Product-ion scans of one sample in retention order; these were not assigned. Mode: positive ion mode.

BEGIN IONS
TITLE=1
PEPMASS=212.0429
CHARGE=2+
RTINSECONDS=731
212.044 100
195.017 18
194.033 16
168.069 8
167.021 5
132.077 5
123.980 21
123.011 24
122.996 15
115.050 4
114.067 89
98.985 4
90.092 29
90.056 99
88.076 11
87.056 4
72.081 36
70.066 5
59.050 10
58.066 47
END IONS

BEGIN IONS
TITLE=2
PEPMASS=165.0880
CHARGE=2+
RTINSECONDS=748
165.088 33
118.080 100
102.072 7
100.056 12
89.068 17
88.060 5
87.053 2
60.057 3
END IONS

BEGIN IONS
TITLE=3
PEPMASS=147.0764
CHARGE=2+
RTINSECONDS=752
157.081 4
147.077 6
130.050 67
123.965 28
101.071 9
95.526 4
94.213 4
84.045 100
64.928 16
62.433 4
56.050 6
END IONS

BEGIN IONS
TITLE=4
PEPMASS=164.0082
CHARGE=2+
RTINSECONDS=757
182.932 3
171.484 4
164.008 9
120.966 100
117.075 7
102.055 8
100.025 7
86.772 3
79.677 3
69.815 4
END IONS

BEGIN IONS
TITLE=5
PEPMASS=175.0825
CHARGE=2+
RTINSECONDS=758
175.083 56
158.056 32
157.073 6
140.045 3
133.061 8
130.061 4
116.034 12
115.051 7
112.051 6
99.008 7
98.035 3
98.024 5
88.357 2
87.056 36
74.024 6
70.029 10
60.056 100
END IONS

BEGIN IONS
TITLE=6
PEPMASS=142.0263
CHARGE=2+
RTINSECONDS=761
142.027 100
122.698 19
70.408 21
67.963 20
END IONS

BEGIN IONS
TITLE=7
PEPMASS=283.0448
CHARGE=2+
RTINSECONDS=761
213.876 5
142.026 100
END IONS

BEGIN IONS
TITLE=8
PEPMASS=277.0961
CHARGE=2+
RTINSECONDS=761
277.096 21
259.130 5
233.106 3
213.866 8
213.123 7
189.117 5
130.086 6
130.069 5
112.087 43
97.089 3
84.081 16
72.081 2
70.066 100
END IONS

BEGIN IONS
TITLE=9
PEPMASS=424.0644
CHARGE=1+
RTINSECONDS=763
283.046 92
211.934 43
154.883 3
142.027 100
138.006 3
136.894 3
98.857 3
END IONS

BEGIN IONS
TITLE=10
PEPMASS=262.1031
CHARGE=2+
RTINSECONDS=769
262.103 13
245.078 6
244.094 2
214.173 14
202.977 5
199.072 4
182.045 4
176.962 5
133.061 100
130.050 6
88.040 5
87.056 24
86.097 4
84.045 27
74.024 10
70.030 3
56.050 3
END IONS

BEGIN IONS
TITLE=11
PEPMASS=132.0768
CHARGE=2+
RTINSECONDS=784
132.077 64
114.066 2
96.276 2
90.056 100
87.056 3
86.097 2
86.061 2
79.035 2
68.050 2
58.909 2
END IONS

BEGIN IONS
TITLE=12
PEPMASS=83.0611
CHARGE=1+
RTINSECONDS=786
83.061 100
65.231 37
57.613 37
END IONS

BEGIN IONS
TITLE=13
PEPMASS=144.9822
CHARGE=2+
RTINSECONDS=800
144.983 7
133.836 4
121.966 100
103.956 4
100.529 3
78.469 3
78.203 3
62.930 57
END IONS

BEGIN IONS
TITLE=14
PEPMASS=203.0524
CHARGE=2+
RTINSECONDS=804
215.814 40
203.053 100
149.243 5
133.847 5
109.315 5
109.254 5
100.528 7
END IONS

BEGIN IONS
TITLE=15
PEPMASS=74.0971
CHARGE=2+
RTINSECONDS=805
74.097 100
71.563 2
57.071 2
56.050 2
END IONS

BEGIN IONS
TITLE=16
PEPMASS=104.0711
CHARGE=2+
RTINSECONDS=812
104.071 23
87.045 100
86.429 28
86.060 76
84.950 24
79.169 19
78.267 30
74.726 22
69.034 38
61.194 25
61.054 20
58.066 35
57.034 37
53.967 17
END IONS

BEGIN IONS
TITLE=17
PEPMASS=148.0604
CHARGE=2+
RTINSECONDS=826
148.061 7
130.050 23
106.710 3
102.055 25
86.060 4
84.045 100
62.659 4
57.009 4
56.549 4
56.050 7
END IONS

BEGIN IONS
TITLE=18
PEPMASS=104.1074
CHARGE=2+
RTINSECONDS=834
116.229 1
112.926 1
104.108 100
100.532 1
87.045 2
86.061 1
83.440 1
60.082 38
59.074 2
58.066 5
END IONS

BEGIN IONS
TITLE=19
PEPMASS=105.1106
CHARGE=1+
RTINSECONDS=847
105.111 100
61.085 24
60.082 17
59.069 2
58.066 2
END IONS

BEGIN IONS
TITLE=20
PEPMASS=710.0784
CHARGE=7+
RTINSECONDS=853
3575.072 1
2408.117 2
710.075 100
707.359 2
703.774 1
699.951 3
699.635 2
372.774 1
279.257 1
210.363 1
180.143 1
156.159 1
142.240 1
135.055 1
129.103 13
110.548 1
106.050 4
102.055 3
88.040 2
86.097 3
84.081 30
84.045 8
83.329 1
78.305 1
70.066 13
60.045 5
56.050 3
54.759 1
END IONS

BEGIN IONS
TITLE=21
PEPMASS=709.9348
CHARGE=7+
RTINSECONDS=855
3739.620 2
3657.131 2
826.347 1
810.578 2
709.931 100
707.360 2
707.222 2
703.487 2
699.676 4
461.640 1
387.243 2
303.309 4
289.444 1
226.201 2
226.119 2
183.538 1
170.871 1
129.103 14
106.050 6
102.055 3
88.040 2
86.097 4
84.081 29
84.045 9
70.066 14
60.045 6
59.683 1
56.050 3
END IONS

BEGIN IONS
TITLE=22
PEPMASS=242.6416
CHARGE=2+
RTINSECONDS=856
369.250 26
351.239 19
334.213 13
306.217 18
279.253 6
242.642 100
240.172 18
234.128 17
233.637 12
224.897 8
214.635 12
214.609 17
197.644 12
186.937 4
185.128 53
176.123 8
157.078 4
153.612 19
134.045 19
128.070 6
116.034 9
98.079 4
88.355 5
88.040 48
84.081 44
74.024 5
67.055 6
58.066 36
END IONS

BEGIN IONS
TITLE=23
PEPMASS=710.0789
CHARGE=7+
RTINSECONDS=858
3266.401 2
2644.122 2
2513.436 3
2408.473 3
785.415 2
710.074 100
707.360 2
705.788 2
699.781 4
699.344 2
699.221 3
628.339 2
518.213 2
226.193 2
157.076 2
129.103 11
106.050 6
102.056 2
100.541 2
88.040 2
86.097 4
84.082 29
84.045 9
79.784 1
70.066 14
60.045 5
56.549 1
56.050 4
END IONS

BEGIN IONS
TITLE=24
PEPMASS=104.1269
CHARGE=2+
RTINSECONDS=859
60.082 100
59.074 4
58.066 12
END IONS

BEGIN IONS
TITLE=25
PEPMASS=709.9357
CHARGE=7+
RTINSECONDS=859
4900.161 2
3918.570 2
2408.539 3
1344.117 2
984.809 2
930.572 2
810.571 2
709.931 100
699.458 5
699.212 2
326.933 2
303.306 3
129.102 13
106.050 4
102.056 3
100.529 2
88.040 2
86.097 3
85.085 2
84.362 2
84.081 30
84.045 9
70.066 13
65.966 2
65.271 2
62.658 2
60.045 4
56.050 3
END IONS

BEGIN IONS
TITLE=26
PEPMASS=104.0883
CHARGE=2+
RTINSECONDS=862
60.082 100
59.074 4
58.066 11
END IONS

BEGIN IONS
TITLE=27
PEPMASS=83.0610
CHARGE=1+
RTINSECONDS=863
83.061 100
79.296 35
56.861 38
END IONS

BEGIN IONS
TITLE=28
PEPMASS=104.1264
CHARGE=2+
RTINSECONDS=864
60.082 100
59.074 4
58.066 11
END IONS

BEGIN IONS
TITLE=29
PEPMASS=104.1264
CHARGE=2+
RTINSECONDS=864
60.082 100
59.074 4
58.066 13
END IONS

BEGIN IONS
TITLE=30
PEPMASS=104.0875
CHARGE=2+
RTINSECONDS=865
60.082 100
59.074 4
58.066 11
END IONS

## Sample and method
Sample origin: Mus musculus
MS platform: Thermo Q Exactive HF hybrid Orbitrap
Strain: C57BL/6J
Health: normal control
Extract: 80% methanol
Material: Retina
Treatment: vehicle (PBS)
Method: HILIC; SeQuant ZIC-pHILIC (150 x 2.1mm, 5um)
Time: postnatal day 10
Study: Postnatal hyperglycemia alters amino acid profile in retinas
